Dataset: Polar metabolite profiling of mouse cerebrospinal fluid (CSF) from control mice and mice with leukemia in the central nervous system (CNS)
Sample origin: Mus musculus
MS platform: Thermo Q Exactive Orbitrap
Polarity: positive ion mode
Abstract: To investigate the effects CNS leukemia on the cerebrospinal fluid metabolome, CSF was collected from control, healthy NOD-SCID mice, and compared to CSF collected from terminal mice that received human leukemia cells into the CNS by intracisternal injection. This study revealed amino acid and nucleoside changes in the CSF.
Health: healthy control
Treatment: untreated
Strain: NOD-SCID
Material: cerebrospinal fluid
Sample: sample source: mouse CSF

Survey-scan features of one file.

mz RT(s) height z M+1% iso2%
181.060 349 2.1e5 - - -
240.086 349 2.0e5 - - -
375.091 349 2.0e5 - - -
325.102 349 1.8e5 - - -
335.116 349 1.7e5 - - -
153.066 351 2.3e6 1 7 -
286.091 351 2.2e6 - - -
169.060 351 1.0e6 - - -
163.071 351 4.6e5 - - -
144.076 351 3.6e5 - - -
140.034 351 3.6e5 - - -
407.184 351 2.9e5 - - -
145.985 351 2.4e5 - - -
197.044 351 2.3e5 - - -
225.039 351 1.9e5 - - -
221.084 351 1.7e5 - - -
380.117 351 1.7e5 - - -
244.100 351 1.7e5 - - -
400.243 351 1.7e5 - - -
277.091 351 1.7e5 - - -
185.044 351 1.4e5 - - -
106.086 352 3.5e5 - - -
260.112 352 3.3e5 - - -
173.055 352 3.0e5 - - -
572.041 352 2.0e5 - - -
236.055 352 1.8e5 - - -
319.113 352 1.8e5 - - -
235.912 352 1.6e5 - - -
256.129 352 1.6e5 - - -
342.081 352 1.5e5 - - -
118.090 354 3.2e5 - - -
127.072 354 2.8e5 - - -
300.107 354 2.4e5 - - -
96.044 354 2.0e5 - - -
187.071 356 2.0e6 1 11 -
118.081 356 4.7e5 - - -
139.113 356 3.6e5 - - -
227.139 356 2.6e5 - - -
287.075 356 1.5e5 - - -
148.097 357 1.5e6 - - -
150.076 357 9.9e5 - - -
180.145 357 4.0e5 - - -
138.122 357 2.6e5 - - -
274.103 357 2.0e5 - - -
420.956 357 1.6e5 - - -
124.063 359 1.4e6 - - -
138.116 359 1.4e6 - - -
116.070 359 9.5e5 - - -
209.092 359 5.8e5 - - -
362.079 359 5.5e5 - - -
287.095 359 3.2e5 - - -
172.096 359 3.1e5 - - -
434.934 359 3.0e5 - - -
91.107 359 2.6e5 - - -
139.125 359 2.2e5 - - -
119.083 359 1.8e5 - - -
345.128 359 1.7e5 - - -
136.039 359 1.5e5 - - -
90.091 360 2.7e6 - - -
175.071 360 5.7e5 - - -
118.090 360 4.3e5 - - -
118.083 360 3.7e5 - - -
185.100 360 2.7e5 - - -
301.048 360 2.4e5 - - -
383.217 360 2.2e5 - - -
295.034 360 2.1e5 - - -
203.074 360 2.0e5 - - -
141.123 360 1.8e5 - - -
177.087 360 1.6e5 - - -
418.960 362 2.3e6 1 13 -
814.932 362 2.2e6 1 43 -
254.094 362 1.4e6 - - -
226.080 362 1.1e6 - - -
166.097 362 1.1e6 - - -
127.086 362 1.1e6 - - -
207.057 362 8.5e5 - - -
202.180 362 6.6e5 - - -
137.045 362 5.8e5 - - -
237.086 362 3.7e5 - - -
265.110 362 2.6e5 - - -
112.087 362 1.7e5 - - -
253.081 364 1.7e6 - - -
245.065 364 1.5e6 1 15 -
130.159 364 1.3e6 - - -
267.133 364 3.4e5 - - -
459.974 364 2.6e5 - - -
82.052 364 2.5e5 - - -
291.118 364 2.2e5 - - -
191.164 364 1.9e5 - - -
279.117 364 1.9e5 - - -
199.180 364 1.6e5 - - -
136.097 365 1.3e6 - - -
120.061 365 5.6e5 - - -
203.092 365 4.8e5 - - -
278.112 365 4.0e5 - - -
248.149 365 3.0e5 - - -
185.083 365 3.0e5 - - -
108.068 365 2.5e5 - - -
387.102 365 2.1e5 - - -
576.003 365 1.9e5 - - -
296.123 367 6.5e5 - - -
328.102 367 2.6e5 - - -
207.076 367 2.4e5 - - -
246.116 367 2.2e5 - - -
205.081 367 1.6e5 - - -
97.076 367 1.6e5 - - -
174.123 367 1.5e5 - - -
275.069 368 8.8e5 - - -
228.195 368 5.1e5 - - -
150.055 368 4.7e5 - - -
390.119 368 4.3e5 - - -
133.071 368 4.0e5 - - -
263.102 368 3.5e5 - - -
154.073 368 3.5e5 - - -
325.119 368 2.7e5 - - -
333.081 368 2.1e5 - - -
228.097 368 1.6e5 - - -
299.123 370 2.3e6 1 16 -
315.118 370 1.4e6 1 18 -
317.133 370 1.4e6 - - -
267.097 370 7.6e5 - - -
157.049 370 4.4e5 - - -
347.096 370 2.5e5 - - -
142.073 370 2.5e5 - - -
444.031 370 2.2e5 - - -
184.108 371 2.2e6 1 12 -
516.036 371 6.5e5 - - -
294.053 371 3.9e5 - - -
252.133 371 3.8e5 - - -
281.112 371 3.7e5 - - -
404.118 373 1.3e6 - - -
178.071 373 4.3e5 - - -
107.065 373 2.3e5 - - -
215.130 373 2.0e5 - - -
166.107 373 1.9e5 - - -
198.104 373 1.8e5 - - -
361.140 373 1.7e5 - - -
223.071 373 1.5e5 - - -
216.133 375 2.0e6 - - -
199.107 375 1.6e6 - - -
278.104 375 4.9e5 - - -
283.139 375 4.0e5 - - -
146.060 375 3.7e5 - - -
155.075 375 2.8e5 - - -
159.091 375 2.7e5 - - -
151.056 375 2.2e5 - - -
318.137 375 2.2e5 - - -
87.026 375 2.0e5 - - -
289.055 375 2.0e5 - - -
144.081 375 1.6e5 - - -
276.126 376 7.9e5 - - -
120.061 376 7.3e5 - - -
118.065 376 2.8e5 - - -
182.092 376 1.8e5 - - -
158.068 378 1.0e6 - - -
203.110 378 6.9e5 - - -
120.069 378 5.8e5 - - -
140.044 378 3.6e5 - - -
203.115 378 3.1e5 - - -
276.195 378 2.8e5 - - -
203.180 378 2.4e5 - - -
136.062 378 2.1e5 - - -
120.073 378 1.7e5 - - -
203.092 379 8.1e5 - - -
204.099 379 6.4e5 - - -
102.082 379 3.4e5 - - -
120.071 379 3.0e5 - - -
630.047 379 3.0e5 - - -
120.101 379 2.8e5 - - -
316.113 379 2.8e5 - - -
263.095 379 2.6e5 - - -
380.117 379 1.7e5 - - -
270.108 379 1.6e5 - - -
142.097 381 2.0e6 - - -
74.060 381 1.5e6 - - -
109.063 381 1.1e6 - - -
155.069 381 1.0e6 - - -
120.061 381 8.4e5 - - -
166.122 381 7.8e5 - - -
120.062 381 7.8e5 - - -
218.175 381 7.7e5 - - -
293.133 381 5.4e5 - - -
172.071 381 4.2e5 - - -
307.075 381 3.0e5 - - -
212.212 381 1.7e5 - - -
102.058 383 9.4e5 - - -
203.112 383 8.4e5 - - -
229.098 383 5.6e5 - - -
247.109 383 5.6e5 - - -
236.112 383 3.0e5 - - -
265.139 383 2.6e5 - - -
151.058 383 2.5e5 - - -
203.025 383 2.4e5 - - -
405.121 383 2.3e5 - - -
107.060 384 9.5e5 - - -
234.076 384 8.2e5 - - -
244.128 384 7.4e5 - - -
349.140 384 5.0e5 - - -
121.062 384 4.1e5 - - -
250.109 384 3.9e5 - - -
